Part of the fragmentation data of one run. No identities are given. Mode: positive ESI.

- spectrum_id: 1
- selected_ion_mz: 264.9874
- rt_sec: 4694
n	mz	Abundance
1	207.003	4
2	221.993	10
3	222.977	100
4	223.978	75
5	224.979	33
6	247.973	4
7	264.987	65
$$$$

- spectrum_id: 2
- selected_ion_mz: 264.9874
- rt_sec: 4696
n	mz	Abundance
1	132.104	100
2	133.137	100
3	134.094	25
4	150.131	14
5	163.154	15
6	177.197	17
7	205.132	20
8	219.140	26
9	247.241	96
10	248.305	16
$$$$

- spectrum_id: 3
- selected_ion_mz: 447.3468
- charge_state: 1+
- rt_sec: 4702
n	mz	Abundance
1	85.027	22
2	99.017	20
3	141.032	85
4	148.916	9
5	288.002	5
6	289.132	100
7	307.187	38
8	431.137	4
$$$$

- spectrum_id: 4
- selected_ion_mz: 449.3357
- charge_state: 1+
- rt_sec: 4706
n	mz	Abundance
1	141.069	50
2	142.165	28
3	289.236	21
4	290.335	45
5	291.259	27
6	308.306	18
7	309.359	21
8	389.419	20
9	391.456	16
10	431.507	100
$$$$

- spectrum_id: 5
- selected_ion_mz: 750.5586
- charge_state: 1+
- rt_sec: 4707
n	mz	Abundance
1	184.031	61
2	185.059	20
3	361.302	20
4	364.376	39
5	390.368	100
6	635.886	20
7	707.740	21
8	715.919	33
9	732.744	75
10	733.643	19
$$$$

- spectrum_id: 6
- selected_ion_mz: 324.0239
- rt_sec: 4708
n	mz	Abundance
1	222.977	19
2	264.003	47
3	264.987	100
$$$$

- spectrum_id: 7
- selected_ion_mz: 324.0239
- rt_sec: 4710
n	mz	Abundance
1	179.145	20
2	210.175	18
3	249.207	21
4	263.264	21
5	264.129	98
6	265.098	40
7	267.166	17
8	282.217	19
9	306.254	100
10	307.236	39
$$$$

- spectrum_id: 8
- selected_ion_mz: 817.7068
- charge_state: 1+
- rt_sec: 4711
n	mz	Abundance
1	183.997	100
2	185.097	15
3	186.078	6
4	757.643	5
5	799.836	22
$$$$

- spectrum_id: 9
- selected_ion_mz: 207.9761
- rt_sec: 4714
n	mz	Abundance
1	143.820	1
2	165.137	1
3	166.086	4
4	166.158	2
5	188.092	1
6	190.122	3
7	190.159	4
8	207.976	100
$$$$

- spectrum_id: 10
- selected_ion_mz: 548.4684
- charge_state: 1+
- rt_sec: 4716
n	mz	Abundance
1	305.182	8
2	306.383	7
3	418.217	13
4	463.431	7
5	474.405	8
6	475.533	100
7	490.454	10
8	530.589	35
9	531.451	36
10	540.038	11
$$$$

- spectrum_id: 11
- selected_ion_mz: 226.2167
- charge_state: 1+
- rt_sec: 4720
n	mz	Abundance
1	86.054	53
2	93.998	23
3	100.133	33
4	167.156	41
5	180.121	17
6	181.092	19
7	184.222	20
8	184.948	29
9	208.168	100
10	209.113	20
$$$$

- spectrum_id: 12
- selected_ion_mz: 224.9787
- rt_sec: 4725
n	mz	Abundance
1	123.071	7
2	143.111	8
3	167.047	14
4	169.141	7
5	179.016	57
6	179.935	6
7	183.146	18
8	184.003	29
9	189.030	8
10	207.137	100
$$$$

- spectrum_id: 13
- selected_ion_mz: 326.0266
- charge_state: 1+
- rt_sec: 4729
n	mz	Abundance
1	197.154	11
2	251.172	11
3	266.032	76
4	267.102	51
5	268.209	23
6	282.282	12
7	284.250	28
8	307.375	37
9	308.351	100
10	309.247	24
$$$$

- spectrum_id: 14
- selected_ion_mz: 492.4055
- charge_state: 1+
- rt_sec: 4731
n	mz	Abundance
1	183.122	8
2	432.438	24
3	433.437	22
4	434.500	12
5	447.480	58
6	449.490	8
7	456.474	14
8	474.476	100
9	475.570	24
10	483.793	9
$$$$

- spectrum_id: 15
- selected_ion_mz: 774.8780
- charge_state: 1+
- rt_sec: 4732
n	mz	Abundance
1	125.000	1
2	184.073	17
3	774.878	100
$$$$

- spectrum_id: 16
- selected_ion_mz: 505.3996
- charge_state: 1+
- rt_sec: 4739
n	mz	Abundance
1	333.144	13
2	366.448	9
3	388.865	8
4	445.325	17
5	447.346	16
6	459.346	18
7	461.382	10
8	487.470	100
9	488.482	32
10	496.826	42
$$$$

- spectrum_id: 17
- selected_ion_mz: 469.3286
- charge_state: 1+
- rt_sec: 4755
n	mz	Abundance
1	329.330	38
2	409.395	42
3	410.295	27
4	411.433	14
5	425.356	10
6	430.767	27
7	433.450	8
8	439.704	17
9	451.383	81
10	452.542	100
$$$$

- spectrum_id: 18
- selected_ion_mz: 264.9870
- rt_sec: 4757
n	mz	Abundance
1	207.003	7
2	221.993	9
3	222.977	100
4	223.978	65
5	224.979	30
6	264.987	64
$$$$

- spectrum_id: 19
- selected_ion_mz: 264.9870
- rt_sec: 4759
n	mz	Abundance
1	132.157	53
2	133.148	72
3	134.180	12
4	137.036	20
5	191.068	13
6	204.922	44
7	206.144	17
8	219.106	16
9	223.245	20
10	247.241	100
$$$$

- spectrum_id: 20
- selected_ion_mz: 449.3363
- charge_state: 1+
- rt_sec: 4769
n	mz	Abundance
1	85.111	20
2	141.121	79
3	142.104	39
4	289.312	31
5	290.232	52
6	291.267	56
7	309.309	29
8	389.223	32
9	391.311	58
10	431.398	100
$$$$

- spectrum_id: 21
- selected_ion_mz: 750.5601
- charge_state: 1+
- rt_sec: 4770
n	mz	Abundance
1	185.054	41
2	364.419	91
3	390.303	100
4	536.945	58
5	626.708	100
6	654.795	32
7	692.431	37
8	693.081	31
9	715.695	49
10	732.777	71
$$$$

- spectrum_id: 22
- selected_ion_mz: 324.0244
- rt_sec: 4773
n	mz	Abundance
1	222.977	18
2	264.003	45
3	264.987	100
$$$$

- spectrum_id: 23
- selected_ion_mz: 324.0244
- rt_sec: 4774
n	mz	Abundance
1	151.136	27
2	264.090	73
3	265.123	34
4	266.061	19
5	280.240	23
6	281.289	18
7	287.278	12
8	288.283	13
9	306.299	100
10	307.250	79
$$$$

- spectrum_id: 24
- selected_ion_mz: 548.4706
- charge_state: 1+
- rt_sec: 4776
n	mz	Abundance
1	306.338	28
2	417.704	11
3	475.659	100
4	487.454	9
5	488.434	35
6	489.386	22
7	490.301	14
8	530.649	48
9	531.515	48
10	540.251	33
$$$$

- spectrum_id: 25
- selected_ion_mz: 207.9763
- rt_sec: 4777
n	mz	Abundance
1	130.063	1
2	148.112	2
3	166.087	6
4	166.158	2
5	181.965	1
6	185.880	2
7	190.123	3
8	190.157	3
9	205.958	1
10	207.976	100
$$$$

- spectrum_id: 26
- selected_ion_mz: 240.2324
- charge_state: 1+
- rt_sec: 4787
n	mz	Abundance
1	170.217	19
2	179.192	15
3	180.091	29
4	181.018	100
5	182.001	95
6	196.141	14
7	198.153	11
8	205.122	13
9	222.153	54
10	223.201	25
$$$$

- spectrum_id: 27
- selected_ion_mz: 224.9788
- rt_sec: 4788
n	mz	Abundance
1	97.071	8
2	125.114	13
3	165.185	43
4	179.125	67
5	181.867	10
6	183.180	31
7	184.028	24
8	189.132	30
9	207.172	100
10	208.166	21
$$$$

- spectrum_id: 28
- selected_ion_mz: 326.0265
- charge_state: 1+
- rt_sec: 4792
n	mz	Abundance
1	255.248	12
2	266.130	100
3	267.023	49
4	278.168	11
5	280.191	12
6	281.147	10
7	291.283	20
8	307.186	41
9	308.308	86
10	309.358	13
$$$$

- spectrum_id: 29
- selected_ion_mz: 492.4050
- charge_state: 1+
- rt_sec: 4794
n	mz	Abundance
1	209.150	13
2	270.271	17
3	432.456	35
4	433.334	18
5	434.382	23
6	447.432	100
7	450.525	17
8	460.344	17
9	474.451	86
10	475.418	37
$$$$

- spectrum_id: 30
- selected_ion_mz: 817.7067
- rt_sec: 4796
n	mz	Abundance
1	183.968	100
2	185.032	22
3	186.049	12
4	203.105	5
5	685.678	6
6	733.060	5
7	763.541	6
8	788.855	6
9	799.781	65
10	800.630	9
$$$$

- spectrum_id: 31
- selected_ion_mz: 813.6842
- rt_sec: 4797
n	mz	Abundance
1	183.998	100
2	531.712	3
3	753.569	5
4	754.712	4
5	762.122	4
6	778.764	4
7	794.837	4
8	795.831	35
9	796.744	5
$$$$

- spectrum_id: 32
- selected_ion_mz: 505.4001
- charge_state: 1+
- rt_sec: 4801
n	mz	Abundance
1	421.495	13
2	444.383	14
3	445.544	18
4	447.461	27
5	462.298	13
6	463.368	20
7	469.709	24
8	487.516	100
9	488.457	24
10	497.375	55
$$$$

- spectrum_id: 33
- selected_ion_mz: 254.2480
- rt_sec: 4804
n	mz	Abundance
1	137.074	14
2	142.131	7
3	169.981	9
4	188.165	8
5	195.167	33
6	196.086	22
7	208.184	21
8	213.057	9
9	226.143	24
10	236.248	100
$$$$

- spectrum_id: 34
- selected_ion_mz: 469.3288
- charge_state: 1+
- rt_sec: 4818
n	mz	Abundance
1	329.275	53
2	409.338	39
3	410.265	24
4	411.310	15
5	430.294	16
6	439.517	21
7	451.442	86
8	452.509	100
9	461.181	19
10	469.333	83
$$$$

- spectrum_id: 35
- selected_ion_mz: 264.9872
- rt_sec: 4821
n	mz	Abundance
1	207.003	6
2	221.993	9
3	222.977	100
4	223.978	74
5	224.979	28
6	264.987	68
$$$$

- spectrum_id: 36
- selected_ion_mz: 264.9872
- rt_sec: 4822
n	mz	Abundance
1	132.152	59
2	133.119	100
3	139.155	10
4	149.157	19
5	181.189	13
6	207.075	9
7	209.159	15
8	220.195	9
9	229.232	10
10	247.214	96
$$$$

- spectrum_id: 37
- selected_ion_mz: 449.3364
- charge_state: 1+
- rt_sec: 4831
n	mz	Abundance
1	141.123	52
2	142.152	67
3	143.100	12
4	290.244	56
5	291.254	41
6	309.217	18
7	389.206	21
8	391.249	30
9	431.435	100
10	432.497	50
$$$$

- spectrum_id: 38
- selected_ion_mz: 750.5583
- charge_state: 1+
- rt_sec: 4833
n	mz	Abundance
1	183.996	76
2	185.016	33
3	364.321	51
4	387.355	36
5	390.299	41
6	456.442	35
7	626.747	100
8	690.561	53
9	707.640	32
10	732.697	81
$$$$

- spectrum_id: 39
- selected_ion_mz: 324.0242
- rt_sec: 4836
n	mz	Abundance
1	179.049	11
2	263.953	38
3	265.200	33
4	266.003	16
5	283.133	18
6	296.322	33
7	300.936	15
8	305.298	78
9	306.243	100
10	307.384	32
$$$$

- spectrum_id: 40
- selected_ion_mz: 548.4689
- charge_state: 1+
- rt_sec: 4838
n	mz	Abundance
1	305.208	26
2	393.385	18
3	474.732	21
4	475.465	100
5	488.464	18
6	489.420	33
7	513.416	21
8	530.536	27
9	531.505	57
10	540.244	18
$$$$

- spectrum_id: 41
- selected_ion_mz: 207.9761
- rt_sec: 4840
n	mz	Abundance
1	125.071	2
2	151.124	2
3	166.086	4
4	166.123	2
5	166.161	2
6	190.122	3
7	190.158	2
8	207.976	100
$$$$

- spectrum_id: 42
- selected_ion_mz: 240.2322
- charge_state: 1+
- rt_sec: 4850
n	mz	Abundance
1	86.122	16
2	152.169	10
3	155.124	14
4	180.135	45
5	181.073	86
6	181.977	100
7	194.096	13
8	198.032	19
9	212.173	9
10	223.221	45
$$$$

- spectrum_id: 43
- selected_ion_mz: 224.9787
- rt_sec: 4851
n	mz	Abundance
1	95.079	7
2	123.074	11
3	165.152	13
4	179.070	100
5	183.235	33
6	184.039	21
7	189.212	9
8	197.122	23
9	207.216	73
10	208.169	14
$$$$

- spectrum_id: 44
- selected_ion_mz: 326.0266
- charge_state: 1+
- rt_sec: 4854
n	mz	Abundance
1	222.994	3
2	223.978	5
3	224.979	35
4	266.005	40
5	266.989	100
$$$$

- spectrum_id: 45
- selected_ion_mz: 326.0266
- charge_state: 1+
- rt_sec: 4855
n	mz	Abundance
1	183.148	12
2	255.249	12
3	266.068	53
4	266.999	30
5	284.282	12
6	285.049	11
7	290.195	31
8	307.288	26
9	308.283	100
10	309.181	42
$$$$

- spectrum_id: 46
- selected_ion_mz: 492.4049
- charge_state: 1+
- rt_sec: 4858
n	mz	Abundance
1	403.451	45
2	430.780	36
3	432.101	100
4	433.408	38
5	434.238	54
6	447.485	100
7	451.255	46
8	475.352	81
9	478.469	29
10	482.800	28
$$$$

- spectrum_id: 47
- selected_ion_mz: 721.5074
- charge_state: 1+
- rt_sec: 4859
n	mz	Abundance
1	183.995	57
2	547.606	27
3	576.031	33
4	589.657	29
5	661.389	53
6	663.926	27
7	686.094	26
8	686.987	29
9	703.949	100
10	704.699	43
$$$$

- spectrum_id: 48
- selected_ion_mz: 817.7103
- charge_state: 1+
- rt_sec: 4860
n	mz	Abundance
1	183.971	100
2	184.993	25
3	186.054	6
4	424.271	3
5	694.694	5
6	742.843	3
7	757.832	6
8	759.898	9
9	799.732	34
10	800.830	5
$$$$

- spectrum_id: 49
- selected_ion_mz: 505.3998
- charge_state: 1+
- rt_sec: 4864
n	mz	Abundance
1	325.242	10
2	343.157	10
3	417.504	9
4	445.322	21
5	446.475	10
6	447.459	12
7	469.463	11
8	487.446	100
9	488.492	30
10	496.991	37
$$$$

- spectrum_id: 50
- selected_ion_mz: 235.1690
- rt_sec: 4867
n	mz	Abundance
1	118.052	100
2	175.089	5
3	177.012	4
4	179.175	6
5	189.166	5
6	193.139	10
7	217.219	22
$$$$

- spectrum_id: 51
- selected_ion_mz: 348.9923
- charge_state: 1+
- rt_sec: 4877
n	mz	Abundance
1	195.155	32
2	203.159	31
3	217.153	16
4	247.146	19
5	289.061	21
6	307.134	47
7	311.163	16
8	313.210	17
9	331.332	100
10	332.347	23
$$$$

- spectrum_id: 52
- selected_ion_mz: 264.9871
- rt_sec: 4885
n	mz	Abundance
1	207.003	4
2	221.993	8
3	222.977	100
4	223.978	70
5	224.979	29
6	264.987	37
$$$$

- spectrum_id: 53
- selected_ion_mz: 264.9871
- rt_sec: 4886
n	mz	Abundance
1	97.110	9
2	132.054	100
3	133.080	83
4	134.128	23
5	167.034	10
6	205.049	9
7	207.119	20
8	229.245	8
9	237.106	14
10	248.296	11
$$$$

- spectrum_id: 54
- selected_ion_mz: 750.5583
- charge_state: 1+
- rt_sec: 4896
n	mz	Abundance
1	183.961	52
2	361.376	70
3	387.264	37
4	390.345	62
5	626.725	86
6	632.633	52
7	676.664	35
8	690.251	35
9	732.646	100
10	733.937	86
$$$$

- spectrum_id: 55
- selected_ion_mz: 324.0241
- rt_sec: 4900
n	mz	Abundance
1	123.127	13
2	178.941	17
3	264.118	67
4	266.024	25
5	278.253	13
6	282.159	21
7	287.347	12
8	305.237	66
9	306.228	100
10	307.316	34
$$$$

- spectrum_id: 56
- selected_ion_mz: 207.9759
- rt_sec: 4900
n	mz	Abundance
1	121.096	1
2	126.969	1
3	148.113	2
4	158.149	2
5	166.087	4
6	166.942	2
7	190.159	2
8	207.976	100
$$$$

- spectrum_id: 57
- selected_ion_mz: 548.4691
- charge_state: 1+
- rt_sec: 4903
n	mz	Abundance
1	277.299	9
2	305.159	11
3	362.243	8
4	417.456	12
5	475.375	100
6	489.504	13
7	490.399	13
8	530.505	29
9	531.469	28
10	540.104	22
$$$$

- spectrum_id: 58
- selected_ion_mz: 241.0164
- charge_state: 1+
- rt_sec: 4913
n	mz	Abundance
1	156.145	4
2	181.047	45
3	181.984	100
4	182.934	7
5	195.131	3
6	199.027	6
7	205.237	6
8	222.228	7
9	223.215	40
10	224.181	5
$$$$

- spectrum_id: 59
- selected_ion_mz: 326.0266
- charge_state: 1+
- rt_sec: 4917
n	mz	Abundance
1	223.978	5
2	224.979	33
3	266.005	42
4	266.989	100
$$$$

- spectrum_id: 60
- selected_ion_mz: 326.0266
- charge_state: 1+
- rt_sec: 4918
n	mz	Abundance
1	115.066	14
2	252.097	10
3	254.307	8
4	265.093	10
5	266.051	67
6	267.005	30
7	268.131	14
8	280.239	12
9	308.296	100
10	309.147	35
$$$$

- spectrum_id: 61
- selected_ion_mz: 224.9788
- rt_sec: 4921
n	mz	Abundance
1	99.015	5
2	124.023	5
3	165.112	9
4	179.005	65
5	181.085	8
6	182.047	6
7	183.171	38
8	183.906	31
9	189.086	16
10	207.184	100
$$$$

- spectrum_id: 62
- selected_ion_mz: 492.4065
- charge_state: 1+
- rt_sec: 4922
n	mz	Abundance
1	270.277	22
2	432.369	40
3	433.226	27
4	434.355	63
5	447.541	100
6	450.317	21
7	474.495	92
8	475.488	69
9	483.520	34
10	484.194	23
$$$$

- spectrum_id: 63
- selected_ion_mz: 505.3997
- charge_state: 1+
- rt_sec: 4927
n	mz	Abundance
1	355.197	12
2	411.449	12
3	443.529	15
4	445.500	47
5	447.388	22
6	478.099	9
7	487.042	23
8	487.654	100
9	496.963	11
10	497.588	16
$$$$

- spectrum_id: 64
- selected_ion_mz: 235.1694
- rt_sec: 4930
n	mz	Abundance
1	118.080	100
2	179.087	5
3	193.227	15
4	217.242	18
5	218.082	3
$$$$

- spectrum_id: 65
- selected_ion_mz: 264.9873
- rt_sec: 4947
n	mz	Abundance
1	207.003	3
2	221.992	10
3	222.977	100
4	223.978	68
5	224.979	29
6	247.972	3
7	264.987	68
$$$$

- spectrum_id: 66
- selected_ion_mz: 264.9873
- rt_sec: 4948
n	mz	Abundance
1	132.118	84
2	133.122	100
3	151.114	12
4	169.057	16
5	181.127	26
6	205.065	16
7	207.054	11
8	219.187	10
9	223.112	16
10	247.141	94
$$$$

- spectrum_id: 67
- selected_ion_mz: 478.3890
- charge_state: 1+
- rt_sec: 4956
n	mz	Abundance
1	337.342	15
2	418.385	17
3	419.258	26
4	420.174	14
5	421.229	14
6	436.405	15
7	443.470	22
8	459.475	21
9	460.421	100
10	461.479	60
$$$$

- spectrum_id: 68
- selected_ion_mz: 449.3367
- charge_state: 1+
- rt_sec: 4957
n	mz	Abundance
1	141.056	29
2	142.138	48
3	143.133	35
4	290.174	50
5	291.276	40
6	309.185	28
7	389.156	21
8	391.197	24
9	431.447	100
10	432.491	23
$$$$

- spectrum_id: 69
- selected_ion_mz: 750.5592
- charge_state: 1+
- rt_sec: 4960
n	mz	Abundance
1	184.177	40
2	361.441	12
3	387.295	17
4	390.354	33
5	461.696	12
6	626.843	30
7	663.470	14
8	690.686	13
9	732.691	100
10	733.832	18
$$$$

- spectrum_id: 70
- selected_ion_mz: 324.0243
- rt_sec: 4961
n	mz	Abundance
1	222.977	20
2	264.003	44
3	264.987	100
$$$$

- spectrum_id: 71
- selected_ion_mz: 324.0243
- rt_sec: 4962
n	mz	Abundance
1	179.078	19
2	264.218	39
3	265.107	15
4	279.175	10
5	280.225	9
6	282.183	14
7	292.108	9
8	305.358	42
9	306.284	100
10	307.209	27
$$$$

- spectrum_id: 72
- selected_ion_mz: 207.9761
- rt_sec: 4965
n	mz	Abundance
1	106.020	2
2	109.098	2
3	138.871	2
4	166.087	5
5	190.158	3
6	207.976	100
$$$$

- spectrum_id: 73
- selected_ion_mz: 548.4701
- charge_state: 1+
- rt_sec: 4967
n	mz	Abundance
1	305.308	24
2	376.351	15
3	418.233	13
4	471.466	16
5	475.573	100
6	488.585	25
7	489.341	13
8	530.442	68
9	531.558	55
10	540.154	26
$$$$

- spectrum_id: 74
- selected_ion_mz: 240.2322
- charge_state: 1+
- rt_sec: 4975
n	mz	Abundance
1	86.121	22
2	100.027	16
3	179.043	16
4	180.115	100
5	181.002	85
6	181.990	100
7	198.200	19
8	212.222	12
9	222.155	50
10	223.184	31
$$$$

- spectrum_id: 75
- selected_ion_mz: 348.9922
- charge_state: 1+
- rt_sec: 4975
n	mz	Abundance
1	112.075	100
2	123.081	73
3	205.063	54
4	207.964	84
5	288.985	63
6	297.351	77
$$$$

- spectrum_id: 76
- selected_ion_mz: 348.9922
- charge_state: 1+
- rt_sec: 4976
n	mz	Abundance
1	123.014	27
2	246.270	18
3	249.164	30
4	253.772	18
5	289.267	36
6	291.151	37
7	303.369	35
8	326.021	20
9	331.304	100
10	332.003	18
$$$$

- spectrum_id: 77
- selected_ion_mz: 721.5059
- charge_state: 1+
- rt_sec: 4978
n	mz	Abundance
1	267.317	26
2	595.498	27
3	633.757	28
4	636.176	40
5	661.496	81
6	678.566	23
7	702.761	26
8	703.711	100
9	704.672	43
10	713.208	27
$$$$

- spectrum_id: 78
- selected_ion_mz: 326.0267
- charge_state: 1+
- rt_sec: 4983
n	mz	Abundance
1	140.079	11
2	200.177	10
3	266.168	54
4	267.183	26
5	268.307	29
6	269.270	18
7	307.334	48
8	308.315	100
9	309.310	51
10	318.278	22
$$$$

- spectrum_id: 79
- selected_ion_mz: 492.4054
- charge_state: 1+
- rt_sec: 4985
n	mz	Abundance
1	405.245	20
2	420.385	12
3	432.471	28
4	433.366	21
5	434.354	68
6	447.454	100
7	457.652	12
8	460.462	13
9	475.523	73
10	484.066	35
$$$$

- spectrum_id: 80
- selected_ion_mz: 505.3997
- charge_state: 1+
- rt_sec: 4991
n	mz	Abundance
1	255.181	7
2	292.216	8
3	337.332	7
4	428.270	6
5	445.268	24
6	447.387	21
7	461.330	9
8	487.553	100
9	488.413	14
10	496.836	49
$$$$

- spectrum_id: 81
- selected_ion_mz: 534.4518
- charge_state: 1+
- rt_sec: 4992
n	mz	Abundance
1	405.389	16
2	472.786	16
3	474.293	38
4	475.307	14
5	476.006	13
6	477.218	11
7	491.954	10
8	499.381	23
9	516.489	100
10	517.486	38
$$$$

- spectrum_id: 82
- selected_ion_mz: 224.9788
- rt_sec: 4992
n	mz	Abundance
1	105.034	1
2	138.000	5
3	162.000	3
4	164.923	3
5	166.957	10
6	179.027	6
7	183.113	3
8	196.967	2
9	197.037	1
10	224.979	100
$$$$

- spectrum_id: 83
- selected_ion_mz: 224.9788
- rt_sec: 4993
n	mz	Abundance
1	100.064	16
2	165.110	17
3	167.043	11
4	178.970	100
5	183.109	29
6	183.935	35
7	189.235	43
8	197.233	29
9	207.226	64
10	208.181	19
$$$$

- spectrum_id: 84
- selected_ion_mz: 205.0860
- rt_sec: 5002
n	mz	Abundance
1	108.904	24
2	123.119	16
3	133.942	17
4	135.118	20
5	148.113	21
6	159.117	20
7	161.004	21
8	162.945	19
9	162.996	100
10	178.167	18
$$$$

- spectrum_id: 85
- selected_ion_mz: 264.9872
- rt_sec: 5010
n	mz	Abundance
1	207.003	4
2	221.993	7
3	222.977	100
4	223.978	73
5	224.979	28
6	247.971	3
7	264.987	65
$$$$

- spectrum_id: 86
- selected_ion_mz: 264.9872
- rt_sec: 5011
n	mz	Abundance
1	111.098	11
2	132.158	80
3	133.150	100
4	134.168	28
5	150.043	12
6	151.150	15
7	207.060	13
8	209.064	9
9	237.261	16
10	246.259	13
$$$$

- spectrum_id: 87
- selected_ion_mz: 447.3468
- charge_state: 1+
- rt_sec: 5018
n	mz	Abundance
1	85.063	25
2	99.065	19
3	141.081	84
4	149.011	9
5	288.036	6
6	289.153	100
7	307.214	40
$$$$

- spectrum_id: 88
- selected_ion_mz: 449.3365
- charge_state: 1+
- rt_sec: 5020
n	mz	Abundance
1	141.033	44
2	142.078	45
3	289.111	35
4	290.242	65
5	291.236	62
6	309.366	26
7	390.419	19
8	391.337	43
9	413.435	21
10	431.472	100
$$$$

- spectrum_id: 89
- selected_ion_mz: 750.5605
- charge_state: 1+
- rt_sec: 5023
n	mz	Abundance
1	183.996	100
2	185.184	30
3	361.217	30
4	364.267	35
5	390.276	66
6	626.724	36
7	707.665	37
8	714.951	32
9	715.766	39
10	732.657	53
$$$$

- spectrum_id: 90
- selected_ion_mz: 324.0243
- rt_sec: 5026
n	mz	Abundance
1	222.977	19
2	264.003	44
3	264.987	100
$$$$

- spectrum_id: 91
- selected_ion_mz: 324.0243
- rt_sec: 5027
n	mz	Abundance
1	179.032	11
2	181.100	11
3	238.865	22
4	264.159	15
5	265.179	19
6	266.036	11
7	305.281	23
8	306.337	100
9	307.250	15
10	314.917	16
$$$$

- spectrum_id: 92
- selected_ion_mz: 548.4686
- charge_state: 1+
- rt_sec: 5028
n	mz	Abundance
1	305.204	17
2	306.193	14
3	474.338	13
4	475.448	100
5	488.409	17
6	489.419	18
7	490.485	13
8	530.604	38
9	531.554	52
10	539.891	33
$$$$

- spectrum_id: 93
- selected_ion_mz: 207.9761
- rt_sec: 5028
n	mz	Abundance
1	107.942	1
2	123.889	2
3	159.033	1
4	166.086	4
5	207.976	100
$$$$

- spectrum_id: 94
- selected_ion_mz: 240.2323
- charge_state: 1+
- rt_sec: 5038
n	mz	Abundance
1	86.121	17
2	100.134	21
3	163.157	7
4	168.908	7
5	180.085	23
6	181.054	53
7	181.915	100
8	212.250	26
9	222.159	73
10	223.246	24
$$$$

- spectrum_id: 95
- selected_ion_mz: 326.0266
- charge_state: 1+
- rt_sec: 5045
n	mz	Abundance
1	182.042	19
2	211.234	18
3	266.149	100
4	267.063	30
5	268.101	22
6	284.070	22
7	284.905	18
8	290.317	32
9	309.296	83
10	318.279	17
$$$$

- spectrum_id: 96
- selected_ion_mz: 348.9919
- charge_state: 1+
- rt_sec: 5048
n	mz	Abundance
1	98.088	61
2	109.102	78
3	112.075	96
4	174.042	70
5	201.172	66
6	246.289	60
7	253.987	75
8	288.981	100
9	291.269	65
$$$$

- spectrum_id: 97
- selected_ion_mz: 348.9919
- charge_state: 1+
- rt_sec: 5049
n	mz	Abundance
1	89.051	15
2	123.104	34
3	149.151	20
4	195.177	30
5	232.858	27
6	285.194	14
7	313.354	20
8	321.266	17
9	331.412	100
10	332.266	15
$$$$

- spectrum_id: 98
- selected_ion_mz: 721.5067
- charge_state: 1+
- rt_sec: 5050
n	mz	Abundance
1	184.120	45
2	311.361	26
3	531.696	20
4	636.654	23
5	661.844	31
6	692.454	21
7	703.275	28
8	704.001	100
9	704.958	45
10	705.615	27
$$$$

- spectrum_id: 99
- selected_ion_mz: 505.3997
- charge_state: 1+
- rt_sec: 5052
n	mz	Abundance
1	209.240	11
2	433.498	8
3	445.230	30
4	447.511	18
5	449.506	14
6	459.561	14
7	469.492	16
8	487.430	100
9	488.404	34
10	497.265	47
$$$$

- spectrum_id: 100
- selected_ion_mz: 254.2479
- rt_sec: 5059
n	mz	Abundance
1	88.976	18
2	177.165	44
3	187.072	13
4	194.148	19
5	195.039	16
6	212.149	47
7	218.149	17
8	226.214	15
9	236.288	100
10	237.200	58
$$$$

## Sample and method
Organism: Homo sapiens
Acquired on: LTQ Orbitrap Velos
Time: 12 h
Treatment: icMERS-CoV infection
Method: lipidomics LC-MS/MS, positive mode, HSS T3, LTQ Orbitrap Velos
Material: primary lung fibroblasts
Data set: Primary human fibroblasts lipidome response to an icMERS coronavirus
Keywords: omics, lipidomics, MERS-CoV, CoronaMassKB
